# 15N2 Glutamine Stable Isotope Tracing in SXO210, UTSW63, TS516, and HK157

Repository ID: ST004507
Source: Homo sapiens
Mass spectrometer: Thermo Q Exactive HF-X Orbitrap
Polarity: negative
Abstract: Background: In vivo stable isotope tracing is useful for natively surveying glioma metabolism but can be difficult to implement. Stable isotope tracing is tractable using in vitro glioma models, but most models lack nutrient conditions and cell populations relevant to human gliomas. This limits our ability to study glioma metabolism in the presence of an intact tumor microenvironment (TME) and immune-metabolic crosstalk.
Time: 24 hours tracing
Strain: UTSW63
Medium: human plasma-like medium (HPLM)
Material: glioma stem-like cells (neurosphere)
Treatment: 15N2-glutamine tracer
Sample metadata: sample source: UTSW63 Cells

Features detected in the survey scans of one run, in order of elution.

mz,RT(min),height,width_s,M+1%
409.208,1.95,7.8e4,8,-
206.011,1.95,7.8e4,22,-
99.009,1.95,7.2e4,41,-
186.113,1.95,5.8e4,19,-
885.550,1.95,5.5e4,15,-
280.132,1.95,5.3e4,6,-
242.105,1.95,5.3e4,6,-
198.014,1.95,5.1e4,9,-
242.245,1.95,4.5e4,6,-
273.076,1.95,4.1e4,10,-
221.082,1.95,3.7e4,8,-
272.032,1.97,2.4e5,28,-
85.029,1.97,1.3e5,65,-
127.999,1.97,1.2e5,16,-
245.021,1.97,1.1e5,26,-
141.923,1.97,7.3e4,20,-
183.013,1.97,7.1e4,24,-
139.015,1.97,7.1e4,21,-
77.969,1.97,7.0e4,15,-
186.007,1.97,6.2e4,21,-
78.967,1.97,5.6e4,14,-
84.009,1.97,4.7e4,13,-
225.149,1.97,4.7e4,6,-
123.020,1.97,4.5e4,19,-
159.031,1.97,4.5e4,9,-
141.020,1.97,4.4e4,38,-
185.118,1.97,4.4e4,30,-
212.012,1.97,4.3e4,22,-
148.999,1.98,3.2e5,180,-
125.996,1.98,2.1e5,7,-
156.001,1.98,1.6e5,49,-
212.027,1.98,1.5e5,10,-
241.039,1.98,1.3e5,53,-
391.285,1.98,1.1e5,13,-
195.014,1.98,9.5e4,16,-
365.181,1.98,7.3e4,7,-
136.044,1.98,6.9e4,20,-
223.030,1.98,6.0e4,26,-
225.005,1.98,5.6e4,21,-
291.200,1.98,5.5e4,14,-
105.017,1.98,5.3e4,98,-
164.048,1.98,4.9e4,20,-
212.004,1.98,4.6e4,33,-
844.607,1.98,3.7e4,20,-
172.955,1.98,3.4e4,19,-
168.999,1.98,3.3e4,10,-
199.007,2.00,5.6e5,6,9
188.951,2.00,4.2e5,5,-
174.007,2.00,4.0e5,16,-
190.948,2.00,2.7e5,6,-
168.031,2.00,2.6e5,138,-
190.016,2.00,2.5e5,20,-
211.963,2.00,2.2e5,41,-
249.078,2.00,1.7e5,17,35
186.997,2.00,1.7e5,168,-
163.015,2.00,1.3e5,8,-
465.281,2.00,1.1e5,17,-
497.167,2.00,1.1e5,22,-
204.005,2.00,9.1e4,24,-
154.087,2.00,8.1e4,8,-
135.915,2.00,7.7e4,49,-
234.064,2.00,7.3e4,14,-
142.004,2.00,7.0e4,17,-
166.015,2.00,6.6e4,7,-
744.555,2.00,6.5e4,12,-
155.036,2.00,6.5e4,15,-
242.212,2.00,5.9e4,14,-
752.560,2.00,5.6e4,13,-
261.016,2.00,5.5e4,23,-
599.320,2.00,5.4e4,16,-
452.278,2.00,5.3e4,16,-
155.947,2.00,5.3e4,16,-
83.025,2.00,5.2e4,23,-
358.223,2.00,5.0e4,5,-
117.055,2.00,4.8e4,85,-
248.085,2.00,4.3e4,9,-
279.233,2.00,4.1e4,14,-
117.929,2.00,3.8e4,8,-
267.233,2.00,3.8e4,12,-
137.024,2.02,5.7e5,7,-
96.977,2.02,3.1e5,56,-
94.963,2.02,2.0e5,25,-
212.016,2.02,1.6e5,23,-
115.053,2.02,1.4e5,5,-
115.099,2.02,9.5e4,5,-
108.983,2.02,8.2e4,25,-
237.124,2.02,7.6e4,16,-
187.026,2.02,6.3e4,14,-
140.986,2.02,5.6e4,21,-
163.971,2.02,5.6e4,41,-
289.165,2.02,5.5e4,6,-
222.975,2.02,5.5e4,70,-
158.970,2.02,5.1e4,107,-
317.091,2.02,3.8e4,6,-
76.957,2.02,3.7e4,24,-
115.003,2.02,3.3e4,9,-
111.937,2.02,3.2e4,8,-
180.033,2.04,7.0e5,7,-
241.072,2.04,4.0e5,12,-
93.009,2.04,3.4e5,176,-
